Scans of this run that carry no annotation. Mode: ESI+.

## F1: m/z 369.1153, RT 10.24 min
| m/z | rel. int. |
|---|---|
| 135.0440 | 999 |
| 136.0481 | 78 |
| 151.0747 | 146 |
| 165.0546 | 148 |
| 189.0898 | 42 |
| 339.1231 | 84 |

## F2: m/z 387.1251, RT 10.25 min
| m/z | rel. int. |
|---|---|
| 81.0324 | 43 |
| 135.0431 | 240 |
| 149.0203 | 146 |
| 151.0759 | 191 |
| 157.0654 | 127 |
| 165.0551 | 999 |
| 166.0608 | 118 |
| 187.0690 | 92 |
| 201.0538 | 48 |
| 205.0847 | 62 |
| 217.0860 | 94 |
| 298.0731 | 44 |
| 323.1354 | 40 |
| 339.1204 | 89 |

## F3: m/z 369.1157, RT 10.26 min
| m/z | rel. int. |
|---|---|
| 135.0439 | 999 |
| 136.0486 | 74 |
| 151.0757 | 114 |
| 165.0538 | 145 |
| 339.1223 | 75 |

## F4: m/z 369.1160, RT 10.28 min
| m/z | rel. int. |
|---|---|
| 135.0442 | 999 |
| 136.0475 | 70 |
| 151.0753 | 126 |
| 165.0553 | 158 |
| 339.1216 | 90 |

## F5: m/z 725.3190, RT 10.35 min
| m/z | rel. int. |
|---|---|
| 327.1682 | 71 |
| 328.1515 | 45 |
| 345.1699 | 999 |
| 346.1717 | 297 |
| 363.1791 | 656 |
| 364.1843 | 159 |
| 364.2572 | 51 |

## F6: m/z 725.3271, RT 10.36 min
| m/z | rel. int. |
|---|---|
| 327.1644 | 46 |
| 345.1687 | 999 |
| 346.1719 | 309 |
| 363.1789 | 572 |
| 364.1823 | 210 |
| 365.1589 | 45 |
| 683.6520 | 41 |

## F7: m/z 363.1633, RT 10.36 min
| m/z | rel. int. |
|---|---|
| 67.0525 | 150 |
| 69.0696 | 310 |
| 83.0855 | 112 |
| 95.0852 | 187 |
| 97.1013 | 387 |
| 105.0687 | 100 |
| 107.0849 | 144 |
| 109.1008 | 645 |
| 110.1061 | 116 |
| 121.0649 | 721 |
| 122.0682 | 99 |
| 135.0803 | 228 |
| 147.0798 | 274 |
| 147.1172 | 111 |
| 149.0966 | 94 |
| 161.0974 | 183 |
| 171.0452 | 116 |
| 175.1119 | 340 |
| 189.0537 | 103 |
| 203.0693 | 117 |
| 213.1654 | 80 |
| 215.0730 | 91 |
| 217.0508 | 296 |
| 219.0662 | 426 |
| 231.0682 | 272 |
| 231.1740 | 188 |
| 233.0796 | 80 |
| 243.0905 | 154 |
| 271.0959 | 167 |
| 281.1544 | 249 |
| 282.1531 | 89 |
| 309.1503 | 164 |
| 327.1565 | 999 |
| 328.1575 | 254 |
| 345.1671 | 304 |
| 347.1862 | 90 |

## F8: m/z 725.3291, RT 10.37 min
| m/z | rel. int. |
|---|---|
| 327.1540 | 56 |
| 345.1686 | 999 |
| 346.1729 | 224 |
| 363.1825 | 494 |
| 364.1822 | 116 |

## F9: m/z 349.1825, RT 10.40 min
| m/z | rel. int. |
|---|---|
| 69.0706 | 111 |
| 81.0673 | 84 |
| 83.0822 | 61 |
| 95.0905 | 61 |
| 109.0995 | 92 |
| 149.0299 | 51 |
| 163.0399 | 353 |
| 165.0653 | 52 |
| 181.0476 | 226 |
| 189.0565 | 391 |
| 190.0563 | 127 |
| 191.0659 | 62 |
| 201.0572 | 138 |
| 203.0692 | 999 |
| 204.0786 | 115 |
| 205.0838 | 158 |
| 207.0683 | 207 |
| 215.0678 | 147 |
| 217.0860 | 103 |
| 219.0681 | 50 |
| 221.0822 | 474 |
| 222.0822 | 54 |
| 229.0845 | 251 |
| 230.0906 | 56 |
| 231.0970 | 111 |
| 231.1409 | 77 |
| 243.1062 | 61 |
| 244.1007 | 51 |
| 257.1267 | 64 |
| 285.1799 | 51 |
| 287.1914 | 75 |
| 313.1806 | 454 |
| 314.1882 | 113 |
| 329.2025 | 67 |
| 331.1897 | 557 |
| 332.1906 | 177 |

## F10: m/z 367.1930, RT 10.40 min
| m/z | rel. int. |
|---|---|
| 69.0691 | 63 |
| 81.0680 | 43 |
| 135.0440 | 999 |
| 136.0522 | 51 |
| 149.0238 | 94 |
| 151.0755 | 231 |
| 163.0428 | 61 |
| 165.0555 | 151 |
| 181.0506 | 120 |
| 189.0557 | 138 |
| 201.0539 | 108 |
| 203.0711 | 775 |
| 204.0735 | 97 |
| 205.0839 | 54 |
| 207.0650 | 168 |
| 215.0729 | 55 |
| 217.0869 | 89 |
| 217.1207 | 55 |
| 219.0669 | 154 |
| 221.0800 | 619 |
| 222.0868 | 65 |
| 229.0866 | 116 |
| 231.1377 | 56 |
| 233.0817 | 57 |
| 235.0944 | 54 |
| 243.0994 | 84 |
| 247.0980 | 60 |
| 257.1195 | 74 |
| 287.2011 | 76 |
| 313.1794 | 558 |
| 314.1857 | 110 |
| 331.1888 | 598 |
| 332.1926 | 123 |
| 339.1256 | 97 |
| 347.1846 | 191 |
| 348.1864 | 134 |

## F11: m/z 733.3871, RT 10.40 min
| m/z | rel. int. |
|---|---|
| 221.0810 | 87 |
| 331.1913 | 534 |
| 332.1942 | 110 |
| 349.2011 | 999 |
| 350.2046 | 193 |
| 367.2108 | 346 |
| 368.2166 | 69 |

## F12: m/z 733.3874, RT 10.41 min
| m/z | rel. int. |
|---|---|
| 221.0804 | 92 |
| 331.1904 | 512 |
| 332.1929 | 101 |
| 349.2010 | 999 |
| 350.2053 | 181 |
| 367.2110 | 337 |
| 368.2142 | 67 |

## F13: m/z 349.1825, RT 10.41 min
| m/z | rel. int. |
|---|---|
| 69.0703 | 118 |
| 81.0703 | 133 |
| 95.0876 | 62 |
| 109.0976 | 83 |
| 145.0682 | 52 |
| 163.0395 | 352 |
| 165.0544 | 87 |
| 175.0719 | 55 |
| 177.0503 | 92 |
| 177.0931 | 67 |
| 181.0526 | 182 |
| 189.0563 | 449 |
| 190.0552 | 73 |
| 191.0686 | 97 |
| 201.0578 | 116 |
| 203.0710 | 999 |
| 204.0707 | 127 |
| 205.0843 | 129 |
| 207.0660 | 272 |
| 215.0694 | 116 |
| 215.1051 | 55 |
| 217.0843 | 81 |
| 217.1190 | 68 |
| 219.0689 | 75 |
| 221.0807 | 632 |
| 222.0806 | 115 |
| 229.0915 | 197 |
| 230.0975 | 55 |
| 231.1029 | 117 |
| 243.0994 | 134 |
| 257.1204 | 87 |
| 285.1825 | 63 |
| 313.1759 | 857 |
| 314.1870 | 136 |
| 331.1913 | 653 |
| 332.1939 | 156 |

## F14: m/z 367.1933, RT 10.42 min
| m/z | rel. int. |
|---|---|
| 69.0681 | 91 |
| 95.0855 | 73 |
| 109.1020 | 75 |
| 135.0446 | 971 |
| 149.0236 | 115 |
| 151.0759 | 258 |
| 163.0384 | 114 |
| 165.0543 | 181 |
| 181.0500 | 142 |
| 189.0547 | 250 |
| 201.0557 | 133 |
| 203.0707 | 999 |
| 204.0748 | 151 |
| 205.0831 | 129 |
| 207.0649 | 216 |
| 215.0712 | 80 |
| 217.0864 | 127 |
| 217.1190 | 66 |
| 219.0626 | 203 |
| 221.0803 | 898 |
| 222.0838 | 127 |
| 229.0865 | 162 |
| 231.0990 | 77 |
| 231.1376 | 66 |
| 233.0760 | 62 |
| 235.0955 | 86 |
| 247.0971 | 69 |
| 257.1196 | 99 |
| 313.1786 | 808 |
| 314.1823 | 207 |
| 329.1736 | 77 |
| 331.1884 | 895 |
| 332.1932 | 174 |
| 339.1230 | 103 |
| 347.1847 | 340 |
| 348.1872 | 169 |

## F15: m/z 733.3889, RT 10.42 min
| m/z | rel. int. |
|---|---|
| 221.0804 | 94 |
| 331.1901 | 519 |
| 332.1935 | 92 |
| 349.2007 | 999 |
| 350.2052 | 183 |
| 367.2114 | 348 |
| 368.2136 | 70 |

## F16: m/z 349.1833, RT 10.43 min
| m/z | rel. int. |
|---|---|
| 69.0701 | 95 |
| 81.0701 | 58 |
| 95.0839 | 113 |
| 97.1028 | 54 |
| 107.0835 | 42 |
| 109.1009 | 77 |
| 149.0270 | 42 |
| 163.0403 | 408 |
| 165.0553 | 88 |
| 177.0923 | 95 |
| 181.0484 | 127 |
| 189.0550 | 391 |
| 190.0619 | 42 |
| 191.0698 | 54 |
| 201.0548 | 178 |
| 203.0712 | 999 |
| 204.0715 | 156 |
| 205.0858 | 140 |
| 207.0652 | 204 |
| 215.0729 | 109 |
| 217.0862 | 90 |
| 219.0636 | 86 |
| 219.1045 | 45 |
| 221.0803 | 391 |
| 229.0851 | 162 |
| 231.1085 | 55 |
| 231.1289 | 61 |
| 233.0839 | 46 |
| 243.1062 | 115 |
| 247.0921 | 47 |
| 257.1180 | 103 |
| 285.1798 | 74 |
| 313.1800 | 670 |
| 314.1830 | 198 |
| 331.1944 | 547 |
| 332.2008 | 135 |

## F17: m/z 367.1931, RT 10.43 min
| m/z | rel. int. |
|---|---|
| 69.0699 | 128 |
| 109.0999 | 62 |
| 135.0439 | 849 |
| 149.0227 | 94 |
| 151.0753 | 193 |
| 163.0403 | 100 |
| 165.0552 | 140 |
| 181.0500 | 145 |
| 189.0542 | 231 |
| 189.0850 | 91 |
| 201.0567 | 132 |
| 203.0700 | 999 |
| 204.0746 | 142 |
| 205.0844 | 83 |
| 207.0649 | 228 |
| 215.0720 | 69 |
| 217.0905 | 82 |
| 219.0660 | 168 |
| 219.0976 | 77 |
| 221.0809 | 919 |
| 222.0836 | 99 |
| 229.0878 | 130 |
| 231.1341 | 75 |
| 233.0798 | 67 |
| 235.0941 | 90 |
| 243.1030 | 83 |
| 257.1189 | 94 |
| 287.1971 | 56 |
| 313.1796 | 765 |
| 314.1847 | 175 |
| 329.1810 | 62 |
| 331.1897 | 862 |
| 332.1916 | 142 |
| 339.1186 | 64 |
| 347.1852 | 361 |
| 348.1880 | 169 |

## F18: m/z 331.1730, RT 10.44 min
| m/z | rel. int. |
|---|---|
| 69.0699 | 308 |
| 81.0721 | 153 |
| 109.1008 | 177 |
| 137.0198 | 132 |
| 149.1309 | 109 |
| 159.0793 | 93 |
| 163.0403 | 311 |
| 165.0514 | 132 |
| 173.0661 | 92 |
| 175.0734 | 94 |
| 177.0883 | 154 |
| 185.0949 | 94 |
| 187.0724 | 135 |
| 189.0552 | 597 |
| 190.0537 | 111 |
| 191.0738 | 125 |
| 201.0515 | 209 |
| 203.0706 | 859 |
| 204.0779 | 130 |
| 205.0853 | 298 |
| 206.0945 | 89 |
| 207.0645 | 200 |
| 215.0697 | 214 |
| 217.0919 | 104 |
| 221.0783 | 343 |
| 229.0859 | 279 |
| 229.1221 | 141 |
| 230.0798 | 168 |
| 231.1000 | 158 |
| 243.1011 | 198 |
| 245.0795 | 339 |
| 255.1333 | 165 |
| 257.1304 | 173 |
| 313.1779 | 999 |
| 314.1783 | 206 |
| 316.0572 | 128 |

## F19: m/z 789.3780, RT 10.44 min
| m/z | rel. int. |
|---|---|
| 95.0840 | 65 |
| 113.0956 | 173 |
| 221.0806 | 85 |
| 319.1922 | 308 |
| 331.1896 | 632 |
| 332.1893 | 120 |
| 349.2015 | 999 |
| 350.2061 | 195 |
| 367.2110 | 423 |
| 368.2147 | 104 |
| 405.1881 | 47 |

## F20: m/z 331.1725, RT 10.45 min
| m/z | rel. int. |
|---|---|
| 67.0560 | 90 |
| 69.0701 | 183 |
| 81.0697 | 80 |
| 83.0844 | 126 |
| 91.0567 | 94 |
| 93.0691 | 102 |
| 95.0855 | 122 |
| 109.0999 | 185 |
| 137.0231 | 85 |
| 137.0552 | 87 |
| 163.0399 | 311 |
| 165.0552 | 82 |
| 177.0951 | 97 |
| 185.0894 | 90 |
| 189.0545 | 375 |
| 189.0901 | 134 |
| 191.0803 | 120 |
| 201.0547 | 309 |
| 203.0719 | 676 |
| 205.0865 | 256 |
| 207.0667 | 202 |
| 211.0668 | 86 |
| 215.0670 | 115 |
| 215.0993 | 154 |
| 217.1107 | 114 |
| 221.0798 | 182 |
| 229.0868 | 279 |
| 231.0967 | 120 |
| 231.1429 | 122 |
| 243.1016 | 143 |
| 245.1083 | 132 |
| 257.1086 | 162 |
| 286.1819 | 105 |
| 313.1768 | 999 |
| 314.1864 | 168 |
| 316.0573 | 109 |

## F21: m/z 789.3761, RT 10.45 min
| m/z | rel. int. |
|---|---|
| 113.0965 | 120 |
| 221.0864 | 88 |
| 319.1907 | 257 |
| 320.1914 | 77 |
| 331.1917 | 548 |
| 332.1976 | 80 |
| 349.2007 | 999 |
| 350.2016 | 199 |
| 367.2126 | 396 |
| 368.2081 | 114 |

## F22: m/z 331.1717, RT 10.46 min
| m/z | rel. int. |
|---|---|
| 69.0706 | 205 |
| 81.0684 | 146 |
| 95.0855 | 218 |
| 109.1067 | 107 |
| 151.0395 | 106 |
| 159.0922 | 104 |
| 163.0369 | 385 |
| 177.0497 | 162 |
| 177.0865 | 153 |
| 185.0959 | 97 |
| 187.0732 | 124 |
| 189.0552 | 568 |
| 191.0657 | 97 |
| 201.0545 | 209 |
| 201.0902 | 93 |
| 203.0686 | 808 |
| 204.0768 | 218 |
| 205.0883 | 319 |
| 206.0861 | 88 |
| 207.0613 | 203 |
| 211.1131 | 95 |
| 215.0713 | 218 |
| 215.1055 | 141 |
| 217.1214 | 131 |
| 221.0819 | 224 |
| 229.0857 | 287 |
| 231.1084 | 156 |
| 231.1270 | 138 |
| 243.1036 | 194 |
| 255.1414 | 95 |
| 257.1221 | 186 |
| 285.1671 | 102 |
| 313.1787 | 999 |
| 314.1815 | 329 |
| 314.2294 | 150 |
| 316.0552 | 254 |

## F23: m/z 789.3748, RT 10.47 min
| m/z | rel. int. |
|---|---|
| 95.0865 | 44 |
| 113.0963 | 122 |
| 221.0789 | 119 |
| 313.1776 | 46 |
| 319.1925 | 231 |
| 320.1893 | 41 |
| 331.1893 | 496 |
| 332.1922 | 114 |
| 349.2006 | 999 |
| 350.2014 | 184 |
| 367.2111 | 382 |
| 368.2139 | 90 |

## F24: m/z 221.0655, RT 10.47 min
| m/z | rel. int. |
|---|---|
| 79.0544 | 54 |
| 91.0543 | 161 |
| 107.0852 | 65 |
| 129.0687 | 178 |
| 147.0807 | 168 |
| 149.0279 | 94 |
| 157.0636 | 133 |
| 174.0599 | 64 |
| 174.0965 | 74 |
| 175.0730 | 159 |
| 203.0705 | 999 |
| 204.0753 | 88 |
| 205.0802 | 71 |

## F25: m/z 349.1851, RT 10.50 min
| m/z | rel. int. |
|---|---|
| 69.0710 | 101 |
| 95.0857 | 84 |
| 109.1004 | 78 |
| 163.0385 | 412 |
| 165.0495 | 94 |
| 177.0920 | 54 |
| 181.0517 | 119 |
| 189.0548 | 519 |
| 190.0562 | 83 |
| 191.0708 | 55 |
| 201.0583 | 129 |
| 203.0717 | 999 |
| 204.0749 | 107 |
| 205.0826 | 87 |
| 207.0649 | 240 |
| 215.0735 | 69 |
| 217.0862 | 128 |
| 217.1251 | 53 |
| 219.0710 | 139 |
| 220.0937 | 51 |
| 221.0809 | 331 |
| 222.0867 | 57 |
| 229.0860 | 206 |
| 231.0986 | 92 |
| 231.1441 | 67 |
| 233.0813 | 54 |
| 235.0969 | 62 |
| 243.1078 | 99 |
| 257.1238 | 88 |
| 285.1735 | 64 |
| 313.1793 | 691 |
| 314.1837 | 176 |
| 329.1781 | 57 |
| 331.1909 | 685 |
| 332.1966 | 134 |
| 347.1860 | 61 |

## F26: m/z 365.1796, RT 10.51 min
| m/z | rel. int. |
|---|---|
| 69.0692 | 91 |
| 81.0694 | 40 |
| 95.0883 | 41 |
| 109.1001 | 74 |
| 163.0436 | 61 |
| 181.0499 | 86 |
| 189.0563 | 178 |
| 201.0553 | 82 |
| 203.0703 | 600 |
| 204.0756 | 45 |
| 205.0875 | 44 |
| 207.0626 | 145 |
| 215.0672 | 69 |
| 217.0842 | 72 |
| 219.0654 | 329 |
| 221.0802 | 587 |
| 229.0871 | 98 |
| 231.0953 | 59 |
| 231.1318 | 51 |
| 237.0765 | 49 |
| 243.1009 | 68 |
| 247.0960 | 58 |
| 257.1178 | 53 |
| 287.2003 | 51 |
| 313.1792 | 593 |
| 329.1732 | 159 |
| 330.1772 | 47 |
| 331.1920 | 595 |
| 332.1948 | 61 |
| 347.1843 | 999 |
| 348.1882 | 220 |

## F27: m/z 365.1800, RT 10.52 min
| m/z | rel. int. |
|---|---|
| 69.0689 | 59 |
| 149.0232 | 44 |
| 163.0402 | 78 |
| 181.0502 | 59 |
| 189.0574 | 105 |
| 201.0531 | 105 |
| 203.0706 | 600 |
| 204.0773 | 46 |
| 205.0849 | 48 |
| 207.0651 | 178 |
| 215.0694 | 58 |
| 219.0650 | 390 |
| 220.0697 | 42 |
| 221.0817 | 474 |
| 229.0863 | 72 |
| 231.1378 | 52 |
| 237.0747 | 74 |
| 243.1007 | 51 |
| 247.0966 | 48 |
| 257.1141 | 70 |
| 313.1795 | 530 |
| 329.1732 | 177 |
| 330.1740 | 56 |
| 331.1896 | 613 |
| 332.1872 | 47 |
| 347.1841 | 999 |
| 348.1876 | 201 |

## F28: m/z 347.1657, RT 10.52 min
| m/z | rel. int. |
|---|---|
| 69.0691 | 178 |
| 81.0678 | 182 |
| 95.0828 | 99 |
| 109.1013 | 225 |
| 163.0382 | 392 |
| 163.0741 | 136 |
| 165.0521 | 148 |
| 175.0753 | 64 |
| 177.0932 | 97 |
| 181.0486 | 90 |
| 189.0561 | 664 |
| 201.0529 | 183 |
| 203.0701 | 999 |
| 205.0495 | 63 |
| 205.0864 | 152 |
| 207.0675 | 319 |
| 215.0698 | 90 |
| 215.1044 | 69 |
| 217.0825 | 103 |
| 219.0650 | 448 |
| 221.0801 | 491 |
| 229.0914 | 136 |
| 231.1022 | 115 |
| 231.1505 | 71 |
| 233.0776 | 87 |
| 243.1030 | 192 |
| 245.1173 | 79 |
| 247.0886 | 65 |
| 257.1196 | 107 |
| 283.1671 | 80 |
| 311.1647 | 78 |
| 313.1815 | 738 |
| 314.1885 | 116 |
| 329.1771 | 298 |
| 330.1811 | 72 |
| 331.1907 | 668 |

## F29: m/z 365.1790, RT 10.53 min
| m/z | rel. int. |
|---|---|
| 69.0703 | 71 |
| 109.1009 | 48 |
| 163.0430 | 56 |
| 181.0480 | 85 |
| 189.0551 | 129 |
| 201.0545 | 63 |
| 203.0696 | 626 |
| 205.0827 | 40 |
| 207.0637 | 126 |
| 217.0847 | 53 |
| 219.0655 | 313 |
| 220.0681 | 48 |
| 221.0824 | 468 |
| 229.0866 | 97 |
| 235.0941 | 41 |
| 237.0750 | 55 |
| 243.1006 | 65 |
| 257.1154 | 66 |
| 287.2014 | 47 |
| 313.1790 | 532 |
| 329.1768 | 188 |
| 331.1894 | 565 |
| 332.1914 | 58 |
| 347.1840 | 999 |
| 348.1867 | 264 |

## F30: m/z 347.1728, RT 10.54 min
| m/z | rel. int. |
|---|---|
| 69.0720 | 115 |
| 81.0693 | 96 |
| 109.0994 | 150 |
| 121.0663 | 79 |
| 149.1322 | 68 |
| 157.0630 | 76 |
| 163.0381 | 345 |
| 181.0491 | 183 |
| 189.0567 | 479 |
| 190.0568 | 77 |
| 197.0929 | 60 |
| 201.0579 | 160 |
| 203.0698 | 999 |
| 205.0840 | 160 |
| 207.0675 | 262 |
| 215.0697 | 116 |
| 217.0827 | 145 |
| 219.0650 | 320 |
| 220.0631 | 85 |
| 221.0811 | 370 |
| 229.0888 | 202 |
| 229.1238 | 193 |
| 231.0957 | 104 |
| 233.0819 | 73 |
| 243.1052 | 106 |
| 245.0901 | 61 |
| 257.1165 | 150 |
| 277.1990 | 69 |
| 287.1923 | 61 |
| 311.1627 | 132 |
| 313.1783 | 601 |
| 314.1810 | 127 |
| 328.1623 | 62 |
| 329.1671 | 275 |
| 331.1892 | 619 |
| 332.1950 | 105 |

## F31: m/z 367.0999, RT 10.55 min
| m/z | rel. int. |
|---|---|
| 69.0685 | 78 |
| 135.0440 | 999 |
| 149.0233 | 332 |
| 151.0744 | 360 |
| 163.0377 | 107 |
| 165.0546 | 226 |
| 181.0501 | 92 |
| 189.0540 | 167 |
| 189.0869 | 152 |
| 201.0560 | 101 |
| 203.0705 | 817 |
| 204.0718 | 130 |
| 205.0831 | 69 |
| 207.0640 | 178 |
| 215.0711 | 82 |
| 217.0846 | 120 |
| 217.1191 | 61 |
| 219.0669 | 259 |
| 220.0665 | 59 |
| 221.0792 | 559 |
| 222.0810 | 100 |
| 229.0860 | 83 |
| 231.1360 | 94 |
| 235.0955 | 96 |
| 257.1161 | 74 |
| 287.2025 | 81 |
| 313.1803 | 578 |
| 314.1872 | 80 |
| 329.1737 | 149 |
| 330.1732 | 61 |
| 331.1885 | 654 |
| 332.1942 | 162 |
| 339.1330 | 90 |
| 347.1843 | 594 |
| 348.1865 | 320 |
| 349.1918 | 68 |

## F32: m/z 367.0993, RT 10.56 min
| m/z | rel. int. |
|---|---|
| 69.0699 | 63 |
| 135.0438 | 999 |
| 136.0488 | 79 |
| 149.0216 | 405 |
| 151.0747 | 421 |
| 152.0770 | 47 |
| 163.0387 | 79 |
| 165.0539 | 253 |
| 181.0520 | 74 |
| 189.0558 | 128 |
| 201.0546 | 122 |
| 203.0696 | 641 |
| 204.0735 | 92 |
| 205.0822 | 53 |
| 207.0650 | 164 |
| 217.0830 | 93 |
| 217.1174 | 58 |
| 219.0663 | 298 |
| 220.0685 | 68 |
| 221.0807 | 559 |
| 222.0846 | 62 |
| 229.0832 | 73 |
| 231.1070 | 52 |
| 231.1327 | 57 |
| 233.0793 | 49 |
| 243.0966 | 52 |
| 257.1154 | 54 |
| 313.1795 | 572 |
| 314.1840 | 115 |
| 329.1751 | 105 |
| 330.1784 | 57 |
| 331.1908 | 417 |
| 332.1939 | 114 |
| 339.1201 | 77 |
| 347.1854 | 523 |
| 348.1871 | 321 |

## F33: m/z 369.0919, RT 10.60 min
| m/z | rel. int. |
|---|---|
| 135.0446 | 999 |
| 136.0501 | 83 |
| 149.0237 | 494 |
| 150.0291 | 60 |
| 151.0762 | 527 |
| 152.0803 | 58 |
| 163.0369 | 54 |
| 165.0553 | 158 |
| 189.0521 | 44 |
| 189.0889 | 46 |
| 201.0520 | 86 |
| 203.0712 | 205 |
| 204.0773 | 60 |
| 207.0677 | 47 |
| 217.0846 | 65 |
| 221.0799 | 147 |
| 222.0840 | 49 |
| 313.1786 | 132 |
| 314.1795 | 46 |
| 331.1918 | 132 |
| 332.1923 | 57 |
| 339.1205 | 95 |

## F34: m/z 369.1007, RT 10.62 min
| m/z | rel. int. |
|---|---|
| 135.0436 | 999 |
| 136.0486 | 72 |
| 149.0233 | 572 |
| 151.0750 | 643 |
| 152.0804 | 55 |
| 165.0550 | 163 |
| 173.0616 | 44 |
| 189.0511 | 49 |
| 189.0908 | 73 |
| 201.0553 | 80 |
| 203.0704 | 235 |
| 204.0737 | 45 |
| 217.0854 | 50 |
| 217.1133 | 45 |
| 219.0991 | 46 |
| 221.0811 | 114 |
| 313.1793 | 96 |
| 314.1826 | 44 |
| 331.1865 | 110 |
| 333.1133 | 47 |
| 339.1215 | 81 |

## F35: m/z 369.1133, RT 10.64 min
| m/z | rel. int. |
|---|---|
| 135.0439 | 999 |
| 136.0493 | 91 |
| 149.0235 | 710 |
| 151.0765 | 760 |
| 152.0787 | 105 |
| 165.0541 | 193 |
| 189.0570 | 60 |
| 189.0891 | 64 |
| 201.0564 | 62 |
| 203.0714 | 148 |
| 221.0786 | 109 |
| 313.1835 | 69 |
| 331.1855 | 114 |
| 333.1089 | 63 |
| 339.1242 | 97 |

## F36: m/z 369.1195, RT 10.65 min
| m/z | rel. int. |
|---|---|
| 135.0440 | 999 |
| 136.0491 | 99 |
| 149.0236 | 731 |
| 150.0236 | 63 |
| 151.0750 | 788 |
| 152.0775 | 108 |
| 165.0566 | 152 |
| 189.0905 | 63 |
| 201.0538 | 78 |
| 203.0690 | 162 |
| 205.0783 | 42 |
| 221.0828 | 67 |
| 313.1799 | 89 |
| 331.1926 | 93 |
| 333.1094 | 69 |
| 339.1225 | 107 |

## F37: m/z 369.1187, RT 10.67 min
| m/z | rel. int. |
|---|---|
| 135.0443 | 999 |
| 136.0473 | 88 |
| 149.0234 | 740 |
| 150.0291 | 64 |
| 151.0755 | 566 |
| 152.0772 | 63 |
| 165.0556 | 155 |
| 189.0922 | 64 |
| 203.0691 | 118 |
| 221.0768 | 81 |
| 313.1837 | 44 |
| 331.1897 | 56 |
| 333.1114 | 45 |
| 339.1186 | 55 |

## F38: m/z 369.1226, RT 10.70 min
| m/z | rel. int. |
|---|---|
| 135.0439 | 999 |
| 136.0475 | 111 |
| 149.0235 | 512 |
| 150.0279 | 60 |
| 151.0767 | 483 |
| 165.0553 | 162 |
| 203.0679 | 77 |
| 219.1030 | 51 |
| 221.0806 | 68 |
| 229.0817 | 43 |
| 313.1798 | 47 |
| 331.1886 | 69 |
| 333.1097 | 47 |
| 339.1208 | 54 |

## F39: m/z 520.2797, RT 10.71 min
| m/z | rel. int. |
|---|---|
| 70.0651 | 620 |
| 71.0682 | 66 |
| 112.0865 | 999 |
| 113.0838 | 72 |

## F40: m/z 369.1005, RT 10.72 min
| m/z | rel. int. |
|---|---|
| 135.0444 | 999 |
| 136.0473 | 96 |
| 149.0232 | 256 |
| 150.0260 | 50 |
| 151.0753 | 323 |
| 165.0546 | 188 |
| 189.0927 | 57 |
| 203.0719 | 83 |
| 331.1869 | 54 |
| 333.1171 | 40 |
| 339.1258 | 66 |

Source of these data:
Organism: Eremophila papillata
Acquired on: micrOTOF-Q II
Study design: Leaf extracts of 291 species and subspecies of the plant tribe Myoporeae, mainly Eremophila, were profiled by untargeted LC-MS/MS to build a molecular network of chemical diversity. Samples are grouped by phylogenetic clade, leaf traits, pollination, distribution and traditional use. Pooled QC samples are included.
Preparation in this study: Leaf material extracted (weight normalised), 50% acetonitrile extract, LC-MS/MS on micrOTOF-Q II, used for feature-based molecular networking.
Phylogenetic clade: h14
Material: leaf extract
Setting: eremean
Data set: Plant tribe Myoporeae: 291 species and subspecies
